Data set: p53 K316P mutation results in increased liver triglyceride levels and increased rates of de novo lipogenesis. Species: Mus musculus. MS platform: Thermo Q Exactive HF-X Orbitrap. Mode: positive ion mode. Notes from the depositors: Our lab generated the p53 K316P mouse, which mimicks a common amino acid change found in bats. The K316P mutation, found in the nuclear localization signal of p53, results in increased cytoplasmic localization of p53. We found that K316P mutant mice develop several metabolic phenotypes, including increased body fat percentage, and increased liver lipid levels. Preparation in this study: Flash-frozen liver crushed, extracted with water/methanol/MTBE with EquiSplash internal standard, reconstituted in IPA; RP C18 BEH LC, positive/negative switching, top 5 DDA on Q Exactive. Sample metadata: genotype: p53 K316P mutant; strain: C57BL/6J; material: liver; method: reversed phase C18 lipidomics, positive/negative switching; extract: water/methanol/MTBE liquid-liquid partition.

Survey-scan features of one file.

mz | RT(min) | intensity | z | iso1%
713.571 | 12.47 | 5.5e6 | 1 | 34
853.730 | 12.47 | 4.8e6 | 1 | 75
628.621 | 12.47 | 2.6e6 | - | -
1030.783 | 12.47 | 2.4e6 | - | -
880.750 | 12.47 | 2.3e6 | - | -
1335.179 | 12.47 | 2.2e6 | - | -
895.642 | 12.47 | 2.1e6 | - | -
677.512 | 12.47 | 1.9e6 | - | -
818.619 | 12.47 | 1.9e6 | - | -
306.279 | 12.47 | 1.8e6 | - | -
729.543 | 12.47 | 1.7e6 | - | -
833.587 | 12.47 | 1.5e6 | - | -
773.624 | 12.47 | 1.3e6 | - | -
878.817 | 12.47 | 1.1e6 | - | -
687.555 | 12.49 | 6.2e6 | 1 | 51
661.539 | 12.49 | 6.0e6 | 1 | 39
746.632 | 12.49 | 3.8e6 | 1 | 52
684.650 | 12.49 | 3.4e6 | - | -
982.280 | 12.49 | 3.1e6 | 1 | 46
751.589 | 12.49 | 2.6e6 | - | -
832.588 | 12.49 | 1.6e6 | - | -
909.711 | 12.49 | 1.4e6 | - | -
703.530 | 12.49 | 1.4e6 | - | -
1280.336 | 12.49 | 1.2e6 | - | -
706.632 | 12.49 | 1.1e6 | - | -
784.646 | 12.51 | 2.5e7 | 1 | 56
850.655 | 12.51 | 1.8e7 | 1 | 57
614.624 | 12.51 | 1.8e7 | 1 | 48
789.600 | 12.51 | 1.2e7 | 1 | 57
439.379 | 12.51 | 4.2e6 | - | -
805.577 | 12.51 | 3.6e6 | - | -
832.680 | 12.51 | 3.3e6 | - | -
980.280 | 12.51 | 2.8e6 | 1 | 82
1649.378 | 12.51 | 2.6e6 | - | -
602.624 | 12.51 | 2.5e6 | - | -
767.620 | 12.51 | 2.2e6 | - | -
773.658 | 12.51 | 2.0e6 | - | -
858.695 | 12.51 | 2.0e6 | 1 | 72
511.380 | 12.51 | 1.5e6 | - | -
705.581 | 12.51 | 1.3e6 | - | -
813.551 | 12.51 | 1.2e6 | - | -
368.389 | 12.51 | 1.2e6 | - | -
618.518 | 12.51 | 9.4e5 | - | -
650.645 | 12.54 | 2.4e7 | 1 | 44
810.662 | 12.54 | 6.1e6 | 1 | 55
856.713 | 12.54 | 6.0e6 | 1 | 64
938.726 | 12.54 | 3.1e6 | 1 | 59
687.629 | 12.54 | 2.0e6 | - | -
828.647 | 12.54 | 1.9e6 | - | -
988.738 | 12.54 | 1.6e6 | - | -
764.574 | 12.54 | 1.5e6 | - | -
898.788 | 12.54 | 1.0e6 | - | -
793.628 | 12.54 | 8.8e5 | - | -
339.346 | 12.54 | 8.4e5 | - | -
672.627 | 12.56 | 2.0e7 | 1 | 47
608.671 | 12.56 | 1.2e7 | 1 | 43
1176.859 | 12.56 | 1.2e7 | 1 | 82
1591.442 | 12.56 | 4.5e6 | 1 | 149
739.587 | 12.56 | 2.3e6 | - | -
841.633 | 12.56 | 2.2e6 | 1 | 40
817.621 | 12.56 | 1.6e6 | - | -
886.695 | 12.56 | 1.2e6 | - | -
522.598 | 12.56 | 1.0e6 | - | -
1168.853 | 12.56 | 8.7e5 | - | -
521.458 | 12.56 | 8.6e5 | - | -
904.695 | 12.56 | 8.4e5 | - | -
663.455 | 12.58 | 7.5e6 | - | -
200.152 | 12.58 | 5.2e6 | - | -
840.703 | 12.58 | 3.4e6 | - | -
861.744 | 12.58 | 3.2e6 | 1 | 64
619.528 | 12.58 | 2.2e6 | 1 | 45
355.285 | 12.58 | 2.2e6 | - | -
365.278 | 12.58 | 2.0e6 | - | -
754.653 | 12.58 | 1.7e6 | - | -
705.502 | 12.58 | 1.7e6 | 1 | 49
616.503 | 12.58 | 1.5e6 | - | -
563.423 | 12.58 | 1.3e6 | - | -
645.545 | 12.58 | 9.4e5 | - | -
393.309 | 12.58 | 9.4e5 | - | -
327.253 | 12.58 | 9.0e5 | - | -
531.259 | 12.58 | 8.8e5 | - | -
641.513 | 12.58 | 8.8e5 | - | -
654.567 | 12.58 | 8.0e5 | - | -
633.508 | 12.58 | 7.6e5 | - | -
665.462 | 12.58 | 7.4e5 | - | -
226.217 | 12.58 | 7.0e5 | - | -
201.164 | 12.60 | 2.3e7 | 1 | 17
1071.910 | 12.60 | 1.4e7 | 1 | 75
227.180 | 12.60 | 1.3e7 | 1 | 17
525.467 | 12.60 | 1.0e7 | 1 | 40
214.172 | 12.60 | 7.9e6 | - | -
254.203 | 12.60 | 5.6e6 | - | -
239.180 | 12.60 | 5.6e6 | - | -
912.766 | 12.60 | 5.2e6 | - | -
211.149 | 12.60 | 3.6e6 | - | -
241.195 | 12.60 | 2.9e6 | - | -
738.620 | 12.60 | 2.7e6 | - | -
226.172 | 12.60 | 2.3e6 | - | -
225.164 | 12.60 | 1.9e6 | - | -
215.180 | 12.60 | 1.9e6 | - | -
